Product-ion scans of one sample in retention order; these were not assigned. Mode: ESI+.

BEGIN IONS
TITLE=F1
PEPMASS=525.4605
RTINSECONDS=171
95.062 46
151.084 41
169.047 39
170.065 44
181.044 100
185.075 37
190.095 37
219.098 62
228.040 48
238.116 40
283.153 97
313.091 38
343.094 35
368.683 37
377.198 39
433.959 43
450.157 45
482.696 36
END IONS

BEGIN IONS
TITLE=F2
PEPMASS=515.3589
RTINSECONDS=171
130.880 67
162.007 53
181.077 100
211.020 55
218.923 65
243.917 80
253.104 62
281.058 94
327.036 55
343.105 52
397.208 56
421.241 56
436.196 68
476.569 59
481.233 53
510.154 61
511.081 77
512.264 70
END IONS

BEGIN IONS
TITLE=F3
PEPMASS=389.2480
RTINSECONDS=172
120.081 77
162.063 55
192.037 47
210.901 57
219.106 65
232.758 61
246.975 48
265.079 49
266.124 50
296.095 54
298.985 50
301.098 53
301.209 50
307.809 51
321.347 49
342.114 58
358.104 61
387.138 100
END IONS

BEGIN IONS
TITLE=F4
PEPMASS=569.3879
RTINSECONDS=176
123.043 68
151.033 81
189.095 71
194.091 70
197.083 71
237.004 89
252.124 67
253.111 73
263.992 70
307.159 89
325.254 73
352.112 73
368.912 81
424.695 68
433.018 84
498.252 65
544.753 70
567.306 100
END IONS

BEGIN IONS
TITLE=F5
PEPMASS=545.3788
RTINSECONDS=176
98.046 56
174.966 57
178.120 74
181.047 100
201.098 82
244.048 53
252.124 56
265.108 51
267.148 61
283.151 65
346.130 52
429.040 60
450.896 57
457.065 60
465.145 65
467.160 53
490.487 67
504.333 78
END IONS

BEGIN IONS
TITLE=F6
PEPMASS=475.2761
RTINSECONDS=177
131.042 64
133.088 100
138.028 87
147.008 58
179.072 67
181.054 78
190.128 58
249.119 70
297.158 63
339.172 63
356.900 61
369.038 79
386.690 64
395.216 58
438.185 69
461.132 66
465.145 60
473.334 64
END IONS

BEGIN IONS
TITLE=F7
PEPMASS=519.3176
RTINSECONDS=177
124.997 70
142.995 80
181.049 100
238.005 68
260.136 80
278.103 75
278.992 82
285.132 75
293.039 68
295.113 68
301.184 98
325.196 80
332.111 71
358.142 71
378.072 84
426.172 80
429.135 71
499.363 71
END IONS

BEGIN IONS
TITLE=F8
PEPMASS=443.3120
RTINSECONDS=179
126.978 100
145.056 53
184.940 59
225.030 98
304.085 48
312.167 58
321.175 73
329.213 48
349.116 58
356.907 74
373.167 62
397.141 77
407.148 61
418.151 65
429.077 64
436.462 71
441.213 62
441.301 61
END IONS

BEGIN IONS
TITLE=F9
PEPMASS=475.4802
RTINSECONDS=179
87.114 78
129.068 89
171.871 69
199.074 92
203.069 68
247.100 82
247.817 80
264.157 83
279.140 68
297.185 74
313.135 66
342.195 68
343.175 78
350.885 80
363.194 100
380.684 82
383.103 94
413.193 91
END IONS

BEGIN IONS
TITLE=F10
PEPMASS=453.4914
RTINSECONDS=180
111.039 54
112.113 68
175.113 52
201.007 54
267.157 100
285.129 57
289.175 49
315.039 50
335.095 62
337.098 49
339.194 52
341.029 60
362.118 62
367.030 56
391.900 48
403.223 51
426.201 50
439.176 54
END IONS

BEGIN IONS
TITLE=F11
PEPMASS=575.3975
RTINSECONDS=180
153.079 62
168.073 62
174.989 77
186.937 85
219.070 59
221.110 67
248.940 72
345.213 74
362.137 61
401.057 61
401.092 84
413.120 57
454.037 66
506.614 79
514.157 100
526.517 87
532.139 57
568.772 59
END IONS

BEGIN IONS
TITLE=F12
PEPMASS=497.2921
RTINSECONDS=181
97.073 10
124.915 10
151.038 10
165.071 10
181.048 100
182.052 14
199.058 16
212.065 10
272.100 10
325.091 26
340.181 11
343.102 36
344.106 12
346.227 11
402.118 11
417.086 11
480.173 12
495.205 11
END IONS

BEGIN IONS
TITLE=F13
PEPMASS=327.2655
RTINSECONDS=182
94.037 40
135.082 38
137.058 100
163.076 70
163.103 43
177.115 36
191.093 34
223.044 40
223.112 35
238.015 38
267.014 38
282.097 41
285.281 53
291.090 37
295.127 52
296.130 38
310.156 35
325.153 55
END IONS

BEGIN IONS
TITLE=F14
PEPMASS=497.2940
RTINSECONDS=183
95.045 43
125.068 21
163.063 37
181.048 100
181.075 41
182.049 30
199.091 26
201.061 26
265.102 24
271.100 26
307.192 34
310.114 20
341.213 22
348.117 19
455.132 29
464.141 21
479.168 26
491.802 21
END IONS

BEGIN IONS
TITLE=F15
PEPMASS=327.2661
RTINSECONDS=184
98.970 40
103.052 49
111.117 45
114.049 40
122.033 42
133.061 42
137.058 100
142.843 44
163.072 51
189.076 40
199.066 46
205.136 48
207.130 44
275.204 46
285.272 70
286.282 60
315.057 40
325.200 45
END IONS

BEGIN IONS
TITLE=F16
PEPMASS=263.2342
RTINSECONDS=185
114.053 16
125.092 44
134.073 16
135.079 21
171.100 71
190.175 25
191.068 16
209.146 32
210.154 32
215.089 19
227.125 88
228.130 18
234.120 18
243.116 20
243.231 18
245.136 100
246.143 20
261.115 31
END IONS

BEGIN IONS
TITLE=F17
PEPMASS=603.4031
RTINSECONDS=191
153.020 40
198.084 40
200.996 46
205.090 77
206.091 45
227.056 66
245.072 49
273.079 43
276.073 58
401.180 42
412.098 46
415.165 100
416.168 41
441.145 41
503.337 43
539.185 42
584.978 43
600.309 47
END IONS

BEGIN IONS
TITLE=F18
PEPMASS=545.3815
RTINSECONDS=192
91.043 68
91.860 77
131.046 79
161.975 56
173.073 55
195.035 77
200.064 62
221.158 55
230.049 71
235.104 67
243.076 59
268.032 56
293.012 59
329.101 63
357.122 100
361.161 63
373.094 60
498.985 60
END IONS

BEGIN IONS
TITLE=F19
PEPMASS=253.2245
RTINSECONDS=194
109.035 69
123.038 22
125.055 27
135.114 59
160.913 69
163.129 59
189.043 56
193.164 100
225.221 63
235.171 58
236.941 39
250.317 22
251.162 29
END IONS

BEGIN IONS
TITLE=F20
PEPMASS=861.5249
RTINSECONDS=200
176.063 62
208.079 63
217.113 85
240.156 71
245.034 58
276.087 75
331.119 72
451.264 65
460.091 68
599.130 91
621.059 69
631.236 80
689.551 75
720.623 97
732.648 78
771.448 100
787.855 60
824.388 63
END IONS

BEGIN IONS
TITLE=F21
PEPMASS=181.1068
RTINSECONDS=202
94.037 9
125.060 10
126.889 8
133.029 6
140.944 8
141.960 6
142.023 9
145.008 7
147.112 8
153.928 9
156.135 100
158.093 5
169.032 8
END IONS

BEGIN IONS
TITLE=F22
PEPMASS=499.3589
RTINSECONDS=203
125.056 20
151.035 100
154.068 24
167.076 25
169.047 45
276.086 18
295.074 23
313.089 33
314.083 19
341.114 21
341.147 20
380.133 19
395.125 20
426.674 21
474.396 23
485.248 25
497.244 21
497.759 24
END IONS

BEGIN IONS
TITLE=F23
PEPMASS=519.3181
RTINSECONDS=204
130.103 69
141.983 73
279.825 77
286.077 68
297.062 52
314.097 56
345.028 58
357.088 58
403.899 61
425.125 55
444.132 65
457.073 73
468.567 61
480.727 73
486.248 62
500.266 61
502.966 100
517.185 56
END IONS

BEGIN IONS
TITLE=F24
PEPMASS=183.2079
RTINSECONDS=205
97.961 12
97.983 17
105.971 16
110.944 14
125.057 18
126.996 14
131.975 15
141.924 15
141.955 14
142.959 15
143.088 19
156.136 100
157.142 28
163.022 17
163.119 14
169.949 15
181.048 17
181.072 11
END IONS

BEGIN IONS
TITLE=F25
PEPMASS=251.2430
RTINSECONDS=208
103.022 67
149.010 63
169.081 75
171.118 63
171.947 61
175.084 91
189.125 70
191.103 63
194.935 81
206.149 70
211.098 67
211.876 61
215.068 63
233.110 100
235.168 64
240.054 64
249.108 89
249.169 72
END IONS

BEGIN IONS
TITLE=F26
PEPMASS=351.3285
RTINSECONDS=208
87.984 75
161.061 100
191.040 83
195.096 94
206.987 92
213.036 98
222.951 90
235.092 75
261.064 83
262.803 94
263.039 85
277.099 98
279.053 83
287.196 96
293.131 83
333.203 96
349.164 79
349.188 87
END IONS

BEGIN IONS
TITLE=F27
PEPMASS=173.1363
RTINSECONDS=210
112.014 54
130.999 67
138.948 70
141.985 100
143.069 74
145.989 62
156.026 75
158.115 56
163.997 72
END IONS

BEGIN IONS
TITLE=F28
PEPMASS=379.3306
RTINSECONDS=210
100.984 66
123.940 80
133.960 59
148.814 59
186.067 61
193.092 49
199.040 54
207.099 49
209.108 60
230.052 100
232.078 70
289.141 89
307.188 51
315.188 64
334.072 76
355.121 57
377.206 59
377.291 67
END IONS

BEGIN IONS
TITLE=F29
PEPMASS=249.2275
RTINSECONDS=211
128.059 84
129.951 62
141.079 84
150.069 82
169.060 56
169.920 80
179.101 31
207.973 56
208.136 91
209.972 87
210.907 64
217.081 80
229.075 67
230.088 100
231.082 76
232.078 71
233.092 64
240.279 35
END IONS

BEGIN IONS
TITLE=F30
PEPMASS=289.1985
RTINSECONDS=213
146.069 19
146.994 62
160.134 100
174.151 81
192.137 36
205.045 78
228.982 47
229.042 86
231.043 83
232.097 43
238.122 60
244.008 33
245.190 50
255.156 55
270.141 74
273.214 53
287.085 62
289.199 55
END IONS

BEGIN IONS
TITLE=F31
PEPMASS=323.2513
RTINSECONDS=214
165.158 67
174.133 61
180.005 78
181.048 100
185.143 67
196.065 70
201.058 70
203.109 72
217.169 74
228.982 65
241.899 71
242.078 71
256.035 71
259.120 70
265.140 64
285.304 68
305.124 81
312.020 67
END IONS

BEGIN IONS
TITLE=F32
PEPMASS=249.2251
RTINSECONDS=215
79.872 80
134.105 100
147.158 90
163.101 25
190.068 76
196.243 82
213.159 59
222.153 90
247.132 73
END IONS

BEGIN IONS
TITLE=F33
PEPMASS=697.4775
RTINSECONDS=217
110.043 66
199.054 63
205.048 51
234.062 53
256.143 68
274.123 61
343.096 72
354.012 65
383.150 59
476.665 57
484.929 58
489.201 55
551.971 54
587.758 75
595.463 66
601.382 49
695.227 74
695.388 100
END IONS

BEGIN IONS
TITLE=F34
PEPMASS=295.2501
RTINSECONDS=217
115.071 23
118.066 22
123.027 19
123.080 20
141.022 22
142.125 27
155.102 28
160.130 100
161.130 28
165.125 21
232.099 33
257.256 24
277.165 15
279.206 17
293.134 24
293.170 18
293.196 28
293.240 70
END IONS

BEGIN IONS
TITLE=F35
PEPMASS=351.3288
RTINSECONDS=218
87.868 55
124.120 6
164.923 41
171.063 44
181.091 46
183.156 51
216.082 59
218.176 50
232.099 37
233.113 37
235.168 43
243.135 32
255.087 27
297.164 42
305.131 25
346.237 55
349.156 100
END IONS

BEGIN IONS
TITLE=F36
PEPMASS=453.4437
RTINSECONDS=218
155.068 35
157.094 37
172.887 36
221.042 33
229.069 41
243.156 43
271.077 35
275.089 42
305.131 46
309.088 35
322.200 36
343.101 37
354.071 36
367.076 37
399.249 40
451.190 58
451.263 100
451.674 41
END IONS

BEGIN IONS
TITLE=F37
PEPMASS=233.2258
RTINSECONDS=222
108.904 75
137.099 91
139.044 52
169.083 87
176.102 83
183.164 59
187.076 70
190.958 65
191.967 100
192.982 54
193.995 64
205.076 62
215.121 62
216.153 64
217.084 59
219.017 55
231.082 77
231.130 45
END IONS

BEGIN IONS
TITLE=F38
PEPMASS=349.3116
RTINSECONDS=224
97.061 56
153.089 70
181.050 100
194.127 75
210.945 100
212.094 53
221.036 89
251.001 74
265.105 54
268.098 11
273.234 47
289.135 70
299.034 30
313.935 33
329.108 68
331.155 54
334.207 58
347.183 58
END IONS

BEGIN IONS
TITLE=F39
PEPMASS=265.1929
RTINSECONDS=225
115.052 33
131.044 41
136.943 35
145.056 35
173.054 61
174.059 34
177.009 32
187.070 33
190.059 45
202.868 31
203.068 42
204.168 36
205.082 100
205.113 31
205.133 45
217.075 26
226.106 33
263.087 28
END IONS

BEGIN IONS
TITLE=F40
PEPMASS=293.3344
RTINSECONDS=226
107.047 23
121.095 21
125.008 24
127.070 24
151.043 28
160.131 100
175.032 32
198.039 24
199.040 28
207.010 20
238.156 24
251.098 33
253.935 27
256.169 25
271.143 27
273.224 33
273.250 29
291.121 23
END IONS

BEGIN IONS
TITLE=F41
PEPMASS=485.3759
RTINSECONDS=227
109.060 98
118.081 90
119.086 85
136.082 75
182.072 81
190.996 79
193.994 83
262.858 75
329.282 77
440.240 89
442.159 77
453.181 100
469.127 85
482.202 87
483.168 94
483.215 92
483.254 85
483.291 85
END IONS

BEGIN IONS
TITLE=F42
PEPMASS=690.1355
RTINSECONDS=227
152.040 79
163.068 98
177.094 76
197.116 74
250.097 79
299.027 81
300.139 78
322.871 100
340.129 81
368.202 91
458.789 85
595.652 83
597.154 79
643.730 79
660.258 98
670.209 90
686.258 97
687.295 86
END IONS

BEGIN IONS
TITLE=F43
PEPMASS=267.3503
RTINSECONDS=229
95.059 24
95.134 26
127.106 69
179.178 28
191.021 82
208.062 87
221.027 56
222.138 31
239.036 69
265.139 100
END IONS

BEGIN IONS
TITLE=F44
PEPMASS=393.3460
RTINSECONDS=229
168.998 26
199.147 23
206.080 20
209.004 20
215.145 23
279.163 22
296.078 33
311.191 22
337.193 25
346.886 21
348.281 22
349.098 27
351.131 28
353.114 20
377.264 23
391.173 38
391.208 100
391.240 30
END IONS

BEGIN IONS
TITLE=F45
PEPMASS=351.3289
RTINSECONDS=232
135.079 14
147.114 16
161.062 17
177.197 15
193.117 15
194.902 14
254.138 16
260.207 14
264.092 18
279.074 14
284.793 14
289.033 16
293.165 15
321.661 14
335.850 19
341.713 17
346.282 14
349.201 100
END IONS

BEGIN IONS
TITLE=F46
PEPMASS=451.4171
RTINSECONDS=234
137.050 47
244.947 50
258.077 45
262.059 44
289.212 53
319.210 55
335.146 41
337.102 42
385.107 51
390.964 43
402.138 53
407.121 48
409.127 49
422.136 51
431.141 53
435.249 42
449.220 85
449.249 100
END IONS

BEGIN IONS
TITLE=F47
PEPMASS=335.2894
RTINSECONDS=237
158.058 91
185.027 63
203.069 61
239.014 65
245.003 54
250.091 79
259.303 61
260.008 98
273.195 100
276.034 79
277.069 53
289.084 63
296.109 61
317.283 58
320.103 70
330.015 58
333.131 74
333.188 58
END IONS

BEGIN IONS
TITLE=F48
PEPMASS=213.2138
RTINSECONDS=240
98.046 56
158.031 60
167.059 100
171.126 92
188.969 73
194.000 96
195.116 79
202.979 87
203.078 90
206.089 58
END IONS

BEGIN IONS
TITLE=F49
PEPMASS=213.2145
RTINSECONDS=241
114.096 52
135.112 47
141.131 50
143.990 52
149.059 47
153.001 56
156.120 52
166.052 48
166.075 43
167.104 48
174.987 100
175.146 47
183.029 49
183.088 64
186.070 49
196.023 46
205.036 66
211.104 53
END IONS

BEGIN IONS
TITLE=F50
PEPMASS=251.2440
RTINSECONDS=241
131.001 28
131.081 82
146.962 10
153.824 59
161.082 80
175.105 57
180.061 10
193.967 69
232.218 67
233.086 62
249.142 100
END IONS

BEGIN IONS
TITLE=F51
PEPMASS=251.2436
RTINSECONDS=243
129.065 54
148.079 49
175.108 64
202.996 47
204.131 36
209.883 7
221.033 64
224.109 43
233.153 63
242.949 83
247.789 51
249.113 51
249.141 100
END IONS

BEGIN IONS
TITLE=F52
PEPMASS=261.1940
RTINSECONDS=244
99.038 56
131.001 53
150.091 44
159.193 65
166.984 98
169.011 100
184.986 65
186.983 52
203.143 66
209.030 71
220.173 76
221.001 94
223.048 74
227.163 50
234.114 82
235.926 16
244.991 55
250.900 45
END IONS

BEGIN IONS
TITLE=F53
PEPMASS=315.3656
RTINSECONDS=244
103.951 13
107.078 11
157.059 14
179.067 17
193.994 22
212.199 92
212.236 17
213.204 100
219.097 23
221.024 22
223.032 13
231.914 18
233.073 11
237.107 19
249.223 16
269.033 12
289.815 16
313.206 17
END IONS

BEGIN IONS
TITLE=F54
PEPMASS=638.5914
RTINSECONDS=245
147.042 64
184.075 82
191.046 83
193.086 61
207.059 72
313.156 75
326.022 76
382.033 71
452.859 68
505.974 81
553.688 76
601.309 63
616.367 68
623.367 65
631.921 100
636.313 63
636.386 97
636.722 76
END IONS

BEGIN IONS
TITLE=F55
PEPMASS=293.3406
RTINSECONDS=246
108.005 34
126.850 33
135.997 12
142.123 43
147.117 38
160.130 100
161.135 46
189.019 37
204.026 36
209.108 38
212.068 48
231.103 34
234.985 29
237.150 30
239.139 53
251.083 31
275.168 37
291.100 35
END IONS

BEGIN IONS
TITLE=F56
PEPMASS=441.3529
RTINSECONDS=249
107.082 84
149.093 61
185.008 59
188.989 58
208.045 100
266.143 57
315.195 59
341.242 65
343.109 72
347.991 61
374.182 80
400.129 68
409.296 55
423.281 57
434.224 77
439.192 71
439.231 55
439.276 59
END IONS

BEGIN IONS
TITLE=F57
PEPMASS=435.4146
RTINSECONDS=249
133.079 40
227.118 56
233.074 46
307.174 55
317.134 48
371.217 43
377.307 43
392.038 47
397.800 44
401.236 51
402.229 40
406.101 49
415.290 47
416.172 42
417.277 41
419.185 48
419.224 59
433.246 100
END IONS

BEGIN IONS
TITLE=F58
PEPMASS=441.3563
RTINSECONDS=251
109.101 93
111.068 70
124.988 75
125.097 77
133.082 89
190.875 68
195.144 100
200.137 75
249.144 97
250.922 70
354.045 79
365.222 77
369.096 77
403.216 67
407.205 95
409.115 98
426.353 74
439.225 77
END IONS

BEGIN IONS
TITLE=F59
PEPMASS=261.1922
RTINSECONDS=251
125.091 37
149.061 71
166.077 75
166.971 59
166.992 97
175.008 86
178.830 90
189.125 81
191.073 63
192.087 100
199.083 75
219.094 29
223.044 78
242.137 76
259.114 63
END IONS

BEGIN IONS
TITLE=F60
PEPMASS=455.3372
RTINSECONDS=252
109.064 20
171.105 17
179.157 18
189.041 17
202.953 19
221.125 20
227.061 21
228.043 17
240.045 16
285.156 17
299.120 20
301.838 19
335.175 16
341.088 17
394.098 16
395.181 19
409.086 16
453.203 100
END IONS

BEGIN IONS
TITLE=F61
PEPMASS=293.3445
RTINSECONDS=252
90.085 26
91.051 30
105.066 22
133.022 28
142.118 28
160.129 100
160.150 28
161.134 31
194.083 23
199.105 22
205.156 23
209.111 24
233.147 23
236.066 28
250.113 32
273.060 20
273.221 26
278.213 24
END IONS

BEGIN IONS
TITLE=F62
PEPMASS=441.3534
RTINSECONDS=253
123.832 49
132.964 46
147.044 65
171.092 72
176.073 53
205.119 47
209.050 46
227.070 53
261.103 100
289.179 53
305.200 71
309.144 50
380.063 65
405.188 64
411.161 59
415.125 49
425.305 97
438.268 56
END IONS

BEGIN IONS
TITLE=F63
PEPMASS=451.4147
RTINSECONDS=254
105.029 59
107.086 57
138.065 64
167.071 58
227.125 62
234.156 65
241.094 48
277.168 53
298.126 64
318.173 48
356.990 54
357.062 54
379.121 70
396.107 43
400.113 69
433.213 59
449.249 100
449.305 53
END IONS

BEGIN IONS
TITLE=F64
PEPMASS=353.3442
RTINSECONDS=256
86.107 50
139.107 49
223.041 45
236.133 39
261.119 42
261.148 33
274.113 60
289.169 36
309.169 50
313.096 41
313.308 43
313.946 39
315.237 48
333.244 68
348.232 47
351.176 100
351.213 75
351.284 38
END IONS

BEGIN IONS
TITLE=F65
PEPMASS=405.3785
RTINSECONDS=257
95.041 21
127.850 21
153.092 22
189.090 25
200.923 21
217.140 23
227.126 22
243.042 23
245.140 22
246.143 21
268.039 22
271.097 22
277.209 21
280.055 21
317.212 21
369.225 38
387.236 100
388.249 35
END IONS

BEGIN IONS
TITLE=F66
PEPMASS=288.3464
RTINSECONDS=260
127.005 32
136.966 35
140.104 34
152.966 43
161.059 33
182.091 46
227.034 32
227.058 33
229.024 32
247.057 29
248.062 30
251.218 29
252.236 100
253.073 40
253.231 29
270.244 50
273.217 36
278.203 30
END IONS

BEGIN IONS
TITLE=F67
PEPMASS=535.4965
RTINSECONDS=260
82.926 69
109.062 67
121.082 63
135.001 60
135.095 61
210.113 66
277.049 87
278.187 100
337.160 71
364.211 77
435.232 61
438.256 63
451.239 66
461.278 86
475.185 79
501.330 81
530.433 81
533.272 70
END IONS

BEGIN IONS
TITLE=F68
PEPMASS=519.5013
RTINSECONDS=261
119.087 73
185.105 69
187.095 61
207.064 81
254.138 67
269.004 100
283.133 73
315.188 57
323.186 60
346.171 66
359.197 93
404.447 57
408.117 57
417.663 61
465.274 59
507.219 61
517.144 71
517.307 61
END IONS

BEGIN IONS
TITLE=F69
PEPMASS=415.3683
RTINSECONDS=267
110.066 86
153.092 83
165.051 69
171.098 93
186.934 71
213.106 69
221.113 72
235.074 81
245.084 72
290.120 84
307.160 69
314.154 88
341.055 66
343.116 100
345.146 72
373.136 76
397.221 83
402.205 66
END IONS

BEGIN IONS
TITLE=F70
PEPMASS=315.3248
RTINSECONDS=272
129.088 57
131.081 28
139.009 82
145.063 85
157.086 68
179.056 55
199.147 48
207.824 100
209.028 58
209.111 31
221.024 63
234.108 85
244.900 40
248.231 35
257.112 40
267.085 63
279.250 62
281.168 45
END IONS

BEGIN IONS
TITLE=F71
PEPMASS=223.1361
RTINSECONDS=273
131.003 41
135.943 33
137.057 19
160.083 28
178.070 14
185.094 13
191.002 31
195.132 11
207.028 100
207.050 53
208.036 34
209.010 34
210.001 26
221.081 33
221.146 25
END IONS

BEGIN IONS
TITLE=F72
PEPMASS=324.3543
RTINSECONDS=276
107.051 76
123.082 61
127.146 69
132.987 58
219.978 51
222.969 61
231.097 57
247.029 56
249.251 42
252.007 47
262.139 56
262.178 53
267.154 72
268.267 46
285.273 100
301.233 47
304.290 72
322.209 53
END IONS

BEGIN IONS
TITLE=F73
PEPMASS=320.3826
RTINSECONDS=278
137.029 54
139.061 52
139.108 48
211.084 47
228.961 40
245.140 57
257.183 69
259.024 40
273.119 32
285.176 27
287.139 21
301.209 44
302.267 100
305.315 49
309.687 51
310.360 7
318.280 69
END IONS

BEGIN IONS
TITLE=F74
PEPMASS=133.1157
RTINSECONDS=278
92.045 100
106.059 65
113.960 58
116.105 57
117.039 61
118.052 75
118.157 18
121.088 58
128.959 66
129.928 65
131.065 61
END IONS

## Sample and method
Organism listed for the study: Homo sapiens
Acquired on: maXis
Preparation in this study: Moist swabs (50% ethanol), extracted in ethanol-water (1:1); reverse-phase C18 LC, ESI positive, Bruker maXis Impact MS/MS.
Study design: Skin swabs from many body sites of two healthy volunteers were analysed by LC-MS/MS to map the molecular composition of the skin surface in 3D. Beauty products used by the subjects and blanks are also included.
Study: 3D molecular analysis of skin surface -man -Woman. MS/MS Data
